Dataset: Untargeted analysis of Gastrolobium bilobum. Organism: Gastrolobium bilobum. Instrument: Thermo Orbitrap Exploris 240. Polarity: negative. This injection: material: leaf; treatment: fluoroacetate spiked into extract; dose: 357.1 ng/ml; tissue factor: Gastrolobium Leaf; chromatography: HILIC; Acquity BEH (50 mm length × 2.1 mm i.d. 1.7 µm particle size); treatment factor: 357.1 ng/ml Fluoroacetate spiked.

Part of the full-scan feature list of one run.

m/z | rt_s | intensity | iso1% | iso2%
61.9884 | 1 | 2.9e6 | - | -
144.9235 | 1 | 1.3e6 | - | -
100.9336 | 1 | 1.1e6 | - | -
146.9660 | 2 | 1.6e6 | - | -
100.9336 | 2 | 1.0e6 | - | -
91.0036 | 3 | 4.6e7 | - | -
100.9336 | 3 | 1.1e6 | - | -
144.9235 | 3 | 1.3e6 | - | -
61.9884 | 3 | 3.0e6 | - | -
61.9884 | 4 | 2.8e6 | - | -
61.9884 | 4 | 2.6e6 | - | -
61.9884 | 5 | 2.6e6 | - | -
146.9660 | 5 | 1.5e6 | - | -
61.9884 | 6 | 2.9e6 | - | -
146.9659 | 6 | 1.5e6 | - | -
91.0036 | 6 | 4.3e7 | 2 | -
92.0070 | 7 | 9.8e5 | - | -
91.0036 | 7 | 4.2e7 | 2 | -
61.9884 | 8 | 2.5e6 | - | -
91.0036 | 8 | 4.2e7 | - | -
146.9660 | 9 | 2.3e6 | - | -
146.9386 | 9 | 6.3e5 | - | -
527.4470 | 9 | 1.5e6 | 37 | 7
173.9262 | 9 | 1.0e6 | - | -
61.9884 | 9 | 3.8e6 | - | -
587.3820 | 9 | 1.6e6 | 36 | 10
507.1215 | 9 | 7.5e5 | 45 | 28
233.1546 | 9 | 1.8e6 | 17 | -
112.9856 | 10 | 5.1e6 | 3 | 1
365.2156 | 10 | 7.9e6 | 25 | 3
100.9336 | 10 | 2.4e6 | - | -
381.2106 | 10 | 2.3e6 | 23 | 4
489.2776 | 10 | 6.2e5 | 25 | 29
567.3911 | 10 | 2.6e6 | 35 | 9
144.9234 | 10 | 2.6e6 | 2 | 3
239.1289 | 10 | 8.1e5 | 12 | -
61.9883 | 10 | 1.8e7 | - | -
547.0160 | 10 | 3.6e6 | 25 | 49
545.0180 | 10 | 1.9e6 | 20 | -
242.1762 | 10 | 8.0e5 | 17 | -
116.9285 | 10 | 7.0e5 | - | -
383.2264 | 10 | 1.2e6 | 25 | -
269.1394 | 10 | 7.8e5 | 16 | -
536.9869 | 10 | 6.4e5 | 31 | 70
61.9884 | 10 | 1.7e7 | - | -
414.3226 | 10 | 1.6e6 | - | -
239.0925 | 11 | 3.8e6 | 13 | -
211.0976 | 11 | 2.0e6 | 12 | -
404.2938 | 11 | 9.2e5 | 22 | 33
388.2989 | 11 | 6.8e5 | 29 | 32
91.0036 | 11 | 3.9e7 | - | -
431.3124 | 11 | 1.3e6 | 21 | -
415.3172 | 11 | 8.6e5 | 23 | -
460.3029 | 11 | 7.2e5 | 20 | -
445.2919 | 11 | 6.4e5 | 28 | -
428.3017 | 11 | 5.8e5 | - | -
429.2965 | 11 | 6.1e5 | 24 | -
367.2313 | 11 | 2.3e6 | 25 | 6
329.0854 | 11 | 2.1e6 | 19 | 3
193.0870 | 11 | 1.1e6 | 14 | -
253.1446 | 11 | 2.5e6 | 16 | 2
431.1846 | 11 | 1.9e6 | 20 | 3
448.1748 | 11 | 1.5e6 | 21 | 3
421.1562 | 11 | 6.0e5 | 18 | 32
173.0931 | 12 | 1.6e6 | 8 | -
293.1760 | 12 | 8.1e5 | 15 | -
339.2653 | 12 | 8.7e6 | 20 | 3
402.2610 | 12 | 5.5e6 | 21 | 3
375.2421 | 12 | 9.6e5 | 22 | 33
268.1919 | 12 | 1.1e6 | 18 | -
485.1004 | 12 | 7.0e5 | 26 | -
483.1024 | 12 | 6.1e5 | 26 | -
459.2800 | 12 | 3.3e6 | 30 | 6
522.2756 | 12 | 7.9e5 | 30 | -
153.0193 | 12 | 7.6e5 | - | -
263.0157 | 13 | 9.9e5 | 9 | -
277.1445 | 13 | 2.9e6 | 17 | -
100.9336 | 13 | 1.0e6 | - | -
265.1479 | 13 | 1.1e6 | 13 | -
91.0036 | 13 | 4.2e7 | 2 | -
112.9856 | 13 | 2.8e6 | - | -
271.1915 | 13 | 9.9e5 | 15 | -
185.0819 | 13 | 1.2e6 | 11 | -
197.0819 | 13 | 1.1e6 | - | -
257.1759 | 14 | 1.4e6 | 19 | -
100.9336 | 14 | 1.1e6 | - | -
341.1970 | 14 | 3.6e6 | 19 | 2
211.0976 | 14 | 1.1e6 | 11 | -
243.1602 | 14 | 3.9e6 | 12 | -
219.0146 | 14 | 8.3e6 | 7 | 1
236.0048 | 14 | 7.3e6 | 6 | 2
229.1445 | 14 | 2.8e6 | 14 | -
287.0021 | 14 | 2.4e6 | 8 | -
208.9858 | 14 | 2.4e6 | 6 | 33
242.1762 | 14 | 1.5e7 | 14 | 1
305.1718 | 14 | 1.6e6 | 12 | -
162.9029 | 14 | 1.5e6 | - | -
164.8999 | 14 | 1.1e6 | - | -
278.1531 | 14 | 6.2e5 | - | -
92.0070 | 14 | 1.1e6 | - | -
215.1288 | 15 | 3.8e6 | 11 | -
228.1605 | 15 | 3.6e6 | 14 | -
339.2000 | 15 | 1.0e6 | 20 | -
227.0925 | 15 | 9.3e5 | 12 | -
126.9050 | 15 | 8.9e5 | - | -
347.1348 | 15 | 7.2e5 | 17 | -
325.1844 | 15 | 2.0e6 | 22 | 2
412.1559 | 15 | 9.9e5 | 27 | -
256.0408 | 15 | 7.9e5 | 14 | -
173.1183 | 15 | 2.6e7 | 9 | -
311.1687 | 15 | 2.0e6 | 19 | -
347.2440 | 15 | 1.0e6 | 19 | -
343.2126 | 15 | 1.2e7 | 20 | 3
201.1132 | 15 | 2.8e6 | 12 | -
329.1971 | 15 | 1.7e6 | 19 | -
406.2083 | 15 | 9.7e5 | 21 | -
297.1530 | 15 | 7.4e5 | 19 | 15
214.1449 | 15 | 1.9e6 | 11 | -
112.9856 | 16 | 4.2e6 | - | -
269.1395 | 16 | 1.8e6 | 17 | -
225.1496 | 16 | 1.1e6 | 14 | -
187.0975 | 16 | 9.5e7 | 10 | 1
157.0506 | 16 | 2.8e6 | 8 | -
375.2025 | 16 | 1.6e6 | 22 | -
250.0933 | 16 | 1.5e6 | 21 | -
301.0905 | 16 | 1.4e6 | 13 | -
397.1846 | 16 | 7.3e5 | - | -
388.1251 | 16 | 1.1e6 | - | -
91.0036 | 16 | 4.3e7 | - | -
173.0819 | 16 | 1.3e7 | 9 | -
263.0157 | 16 | 3.4e6 | 7 | -
421.1869 | 16 | 1.2e6 | 26 | -
200.0201 | 16 | 1.1e6 | - | -
374.1094 | 16 | 6.9e5 | - | -
235.9968 | 16 | 6.3e5 | - | -
443.2331 | 16 | 6.0e5 | - | -
255.1287 | 16 | 8.6e6 | 10 | 5
318.1242 | 16 | 4.1e6 | 12 | -
112.9856 | 16 | 2.6e6 | - | -
249.1530 | 16 | 1.9e6 | 14 | -
394.1732 | 16 | 1.2e6 | - | -
186.1136 | 16 | 1.1e6 | 8 | -
159.0663 | 16 | 8.9e5 | - | -
331.1777 | 16 | 7.9e5 | - | -
227.0925 | 16 | 7.0e5 | 11 | -
193.0904 | 16 | 6.3e6 | 9 | 5
268.0311 | 17 | 2.7e6 | 9 | -
340.1184 | 17 | 1.0e6 | 14 | -
319.0283 | 17 | 9.1e5 | - | -
236.0047 | 17 | 7.3e5 | - | -
214.8800 | 17 | 7.0e6 | 2 | 30
241.8990 | 17 | 3.8e6 | - | -
132.8679 | 17 | 1.1e6 | - | -
134.8652 | 17 | 7.7e5 | - | -
243.8991 | 17 | 6.0e5 | - | -
187.8610 | 17 | 5.8e6 | 3 | 64
61.9884 | 17 | 3.8e6 | - | -
162.8391 | 17 | 8.4e5 | - | -
191.8551 | 17 | 6.4e5 | - | -
91.0036 | 17 | 4.4e7 | 3 | -
146.9659 | 17 | 9.3e5 | - | -
160.8420 | 17 | 8.6e5 | - | -
115.0036 | 18 | 1.4e6 | - | -
100.9336 | 18 | 7.6e5 | - | -
115.0037 | 18 | 1.5e6 | 5 | -
146.9660 | 18 | 1.3e6 | - | -
144.9234 | 18 | 1.3e6 | - | -
144.9234 | 19 | 1.6e6 | 2 | -
100.9336 | 19 | 1.4e6 | - | -
92.0069 | 19 | 9.9e5 | - | -
91.0036 | 20 | 4.2e7 | - | -
231.9317 | 20 | 5.2e6 | - | -
61.9884 | 20 | 3.1e6 | - | -
112.9856 | 20 | 3.0e6 | - | -
159.0663 | 20 | 2.4e6 | 8 | -
175.0612 | 20 | 1.0e6 | - | -
173.0819 | 21 | 6.5e5 | - | -
182.9886 | 21 | 7.2e5 | 4 | -
92.0069 | 21 | 9.7e5 | - | -
146.9660 | 22 | 1.2e6 | - | -
91.0036 | 23 | 4.2e7 | - | -
145.0506 | 23 | 2.2e6 | 7 | -
448.1825 | 23 | 1.5e6 | 24 | 3
417.2131 | 23 | 7.9e5 | 21 | 4
434.2032 | 23 | 1.1e6 | 24 | -
431.1924 | 23 | 9.4e5 | 19 | -
115.0037 | 23 | 9.3e5 | - | -
61.9884 | 24 | 3.3e6 | - | -
187.8610 | 24 | 1.9e6 | - | -
189.8581 | 24 | 1.2e6 | 3 | 18
61.9884 | 25 | 7.3e6 | - | -
214.8800 | 25 | 5.5e6 | 3 | 32
146.9659 | 25 | 2.3e6 | - | -
61.9883 | 25 | 1.6e7 | - | -
239.9037 | 26 | 2.2e6 | - | -
240.9021 | 26 | 5.9e6 | - | -
161.9136 | 26 | 1.2e6 | - | -
144.9234 | 26 | 9.6e5 | - | -
250.8917 | 26 | 6.8e5 | - | -
165.0192 | 26 | 6.5e5 | 9 | -
183.0371 | 26 | 6.0e5 | - | -
124.9840 | 26 | 1.5e6 | - | -
61.9884 | 26 | 2.4e7 | - | -
195.9060 | 26 | 1.5e6 | - | -
213.9166 | 26 | 6.8e5 | - | -
241.8989 | 26 | 3.4e7 | 2 | 46
146.9660 | 26 | 3.6e6 | - | -
248.8936 | 26 | 1.4e6 | - | -
248.9218 | 26 | 1.3e6 | - | -
336.8791 | 26 | 1.1e6 | 9 | -
245.8948 | 26 | 6.2e6 | - | -
309.8601 | 26 | 6.7e5 | 9 | -
244.8969 | 26 | 6.5e5 | - | -
450.1982 | 27 | 2.9e6 | 22 | 4
112.9856 | 27 | 1.4e6 | - | -
144.9234 | 27 | 1.0e6 | - | -
91.0036 | 27 | 4.3e7 | - | -
92.0069 | 28 | 1.0e6 | - | -
146.9659 | 28 | 3.4e6 | - | -
221.8746 | 28 | 6.7e5 | - | -
112.9856 | 29 | 1.4e6 | - | -
144.9234 | 29 | 1.1e6 | - | -
61.9884 | 29 | 2.0e7 | - | -
448.1825 | 29 | 4.7e6 | 23 | -
162.9399 | 29 | 8.1e5 | - | -
193.0904 | 29 | 6.8e5 | 11 | -
247.8923 | 29 | 8.2e5 | - | -
224.9088 | 29 | 6.1e5 | - | -
146.9659 | 30 | 3.3e6 | - | -
450.1984 | 30 | 3.0e6 | 23 | 5
124.9840 | 30 | 1.2e6 | - | -
144.9234 | 30 | 1.1e6 | - | -
91.0036 | 30 | 4.3e7 | - | -
92.0069 | 31 | 1.1e6 | - | -
61.9884 | 31 | 6.2e6 | - | -
144.9234 | 31 | 1.2e6 | - | -
187.8610 | 32 | 1.1e6 | 4 | 71
100.9336 | 32 | 1.1e6 | - | -
144.9234 | 32 | 1.2e6 | - | -
91.0036 | 32 | 4.1e7 | - | -
146.9660 | 32 | 1.2e6 | - | -
100.9336 | 32 | 1.1e6 | - | -
92.0070 | 33 | 9.5e5 | - | -
100.9336 | 33 | 1.1e6 | - | -
144.9235 | 34 | 1.3e6 | - | -
448.1825 | 34 | 3.7e6 | 21 | -
431.1923 | 34 | 1.7e6 | 22 | -
92.0070 | 34 | 9.4e5 | - | -
433.2082 | 34 | 1.3e6 | 21 | -
100.9336 | 34 | 1.1e6 | - | -
421.1637 | 34 | 5.9e5 | 25 | 32
450.1986 | 35 | 1.3e6 | 23 | 4
100.9336 | 35 | 1.1e6 | - | -
146.9659 | 36 | 9.1e5 | - | -
232.9313 | 36 | 6.2e5 | 18 | -
112.9856 | 36 | 2.7e6 | - | -
91.0036 | 36 | 4.0e7 | - | -
231.9317 | 36 | 5.5e6 | - | -
61.9884 | 37 | 2.9e6 | - | -
144.9234 | 37 | 1.3e6 | - | -
100.9336 | 37 | 1.1e6 | - | -
92.0069 | 37 | 9.4e5 | - | -
144.9234 | 38 | 1.2e6 | - | -
300.1089 | 38 | 7.1e5 | 16 | -
100.9336 | 38 | 1.1e6 | - | -
91.0036 | 39 | 4.1e7 | - | -
61.9884 | 39 | 2.1e6 | - | -
61.9884 | 40 | 2.2e6 | - | -
61.9884 | 41 | 2.0e6 | - | -
477.1039 | 42 | 3.5e6 | 24 | 5
540.0995 | 42 | 7.1e5 | 27 | 7
61.9884 | 42 | 2.1e6 | - | -
91.0036 | 43 | 4.1e7 | - | -
175.0612 | 43 | 6.1e5 | 10 | -
144.9234 | 43 | 1.2e6 | - | -
61.9884 | 43 | 2.1e6 | - | -
146.9659 | 43 | 7.2e5 | - | -
92.0069 | 44 | 9.0e5 | - | -
92.0070 | 44 | 9.6e5 | - | -
100.9336 | 44 | 1.1e6 | - | -
161.0819 | 44 | 6.6e5 | - | -
146.9659 | 45 | 8.5e5 | - | -
91.0036 | 46 | 3.9e7 | - | -
91.0036 | 47 | 4.0e7 | 2 | -
61.9884 | 47 | 2.6e6 | - | -
100.9336 | 47 | 9.6e5 | - | -
100.9336 | 47 | 9.0e5 | - | -
146.9660 | 48 | 9.3e5 | - | -
112.9856 | 48 | 2.7e6 | - | -
91.0036 | 49 | 3.9e7 | - | -
61.9884 | 49 | 2.9e6 | - | -
100.9336 | 49 | 8.6e5 | - | -
144.9234 | 49 | 1.1e6 | - | -
100.9336 | 50 | 8.7e5 | - | -
112.9856 | 50 | 2.7e6 | - | -
144.9234 | 50 | 1.2e6 | - | -
61.9883 | 50 | 3.0e6 | - | -
197.0428 | 51 | 3.6e6 | 6 | -
61.9884 | 51 | 2.8e6 | - | -
248.0401 | 51 | 2.4e6 | 9 | -
91.0036 | 51 | 4.1e7 | - | -
112.9856 | 52 | 2.7e6 | - | -
144.9234 | 52 | 1.1e6 | - | -
134.0472 | 52 | 4.8e6 | 6 | -
112.9858 | 52 | 2.6e6 | - | -
298.0369 | 52 | 6.4e5 | - | -
144.9234 | 53 | 1.0e6 | - | -
91.0036 | 53 | 3.9e7 | - | -
112.9856 | 53 | 2.5e6 | - | -
157.0142 | 54 | 6.8e5 | 7 | -
189.0404 | 54 | 3.2e6 | 8 | 2
92.0070 | 55 | 9.4e5 | - | -
61.9884 | 55 | 2.3e6 | - | -
146.9660 | 55 | 6.7e5 | - | -
91.0036 | 55 | 4.0e7 | - | -
112.9856 | 56 | 2.4e6 | - | -
347.0984 | 56 | 6.8e5 | 16 | 3
91.0036 | 56 | 3.9e7 | - | -
100.9336 | 56 | 9.4e5 | - | -
112.9859 | 57 | 2.5e6 | - | -
92.0069 | 57 | 9.5e5 | - | -
99.0087 | 57 | 7.1e5 | - | -
144.9235 | 57 | 1.1e6 | - | -
100.9336 | 57 | 9.1e5 | - | -
129.0193 | 57 | 6.5e5 | - | -
111.0087 | 58 | 6.4e5 | - | -
99.0087 | 60 | 5.3e6 | - | -
61.9885 | 60 | 1.6e6 | - | -
142.9986 | 60 | 1.5e6 | - | -
410.1304 | 60 | 6.1e5 | 23 | -
100.9336 | 60 | 8.6e5 | - | -
92.0070 | 60 | 1.2e6 | - | -
91.0060 | 60 | 8.0e5 | - | -
142.9986 | 62 | 2.0e6 | - | -
290.9448 | 62 | 1.1e6 | - | -
270.9459 | 62 | 2.8e7 | - | -
272.9438 | 62 | 2.8e7 | - | -
222.7648 | 63 | 6.2e5 | - | -
191.0197 | 63 | 4.0e6 | - | -
252.9353 | 63 | 1.0e6 | 12 | -
273.9474 | 63 | 2.0e6 | - | -
271.9493 | 63 | 1.9e6 | - | -
229.9968 | 63 | 1.1e6 | 23 | -
400.9449 | 63 | 8.8e5 | 20 | -
57.0346 | 63 | 8.1e5 | - | -
237.0252 | 63 | 1.0e7 | 8 | -
240.9966 | 63 | 1.1e6 | - | -
229.0000 | 63 | 8.7e5 | - | -
61.9884 | 63 | 2.6e6 | - | -
99.0087 | 63 | 9.9e6 | - | -
111.0088 | 64 | 3.6e6 | - | -
85.0295 | 64 | 1.4e6 | - | -
254.9333 | 64 | 1.2e6 | - | -
254.0154 | 64 | 6.0e7 | 7 | 2
226.9964 | 64 | 4.4e7 | 7 | 37
91.0036 | 64 | 4.4e7 | - | -
129.0193 | 64 | 5.0e6 | - | -
112.9865 | 64 | 2.5e6 | - | -
477.1038 | 64 | 7.7e5 | - | -
178.8152 | 64 | 6.7e5 | - | -
305.0126 | 64 | 9.5e6 | - | -
219.0146 | 64 | 5.6e6 | - | -
355.0095 | 64 | 2.0e6 | 12 | 10
174.0125 | 64 | 1.4e6 | - | -
99.0087 | 64 | 8.9e6 | 6 | -
71.0138 | 64 | 5.9e5 | - | -
236.0048 | 65 | 6.8e6 | - | -
365.0361 | 65 | 2.0e7 | 15 | 4
383.0468 | 65 | 1.3e7 | 14 | 4
208.9858 | 65 | 2.5e6 | 8 | 33
173.0091 | 65 | 2.1e7 | - | -
175.0247 | 65 | 1.1e6 | - | -
306.0161 | 65 | 9.5e5 | - | -
91.0036 | 65 | 4.5e7 | - | -
347.0256 | 65 | 1.8e7 | 13 | 3
142.9986 | 65 | 3.0e6 | 7 | -
112.9856 | 65 | 2.4e6 | - | -
194.1034 | 66 | 3.2e6 | 9 | -
287.0021 | 66 | 1.6e6 | 11 | -
61.9885 | 68 | 1.8e6 | - | -
112.9856 | 69 | 2.8e6 | - | -
91.0036 | 69 | 4.2e7 | - | -
91.0036 | 69 | 4.3e7 | - | -
112.9856 | 70 | 2.6e6 | - | -
289.0678 | 70 | 2.6e6 | - | -
99.0088 | 70 | 1.6e6 | - | -
306.0579 | 70 | 8.1e6 | 10 | 2
112.9856 | 70 | 3.0e6 | - | -
243.0622 | 70 | 2.0e6 | - | -
279.0390 | 70 | 1.2e6 | 11 | 30
357.0552 | 70 | 7.6e5 | 14 | -
435.2236 | 71 | 1.1e6 | 24 | -
99.0087 | 71 | 1.2e6 | - | -
132.8679 | 71 | 6.0e5 | - | -
146.9386 | 71 | 6.1e5 | - | -
61.9884 | 72 | 3.2e6 | - | -
146.9386 | 72 | 6.6e5 | - | -
241.8990 | 73 | 9.8e5 | - | -
276.0361 | 73 | 8.8e5 | - | -
216.8769 | 73 | 8.4e5 | - | -
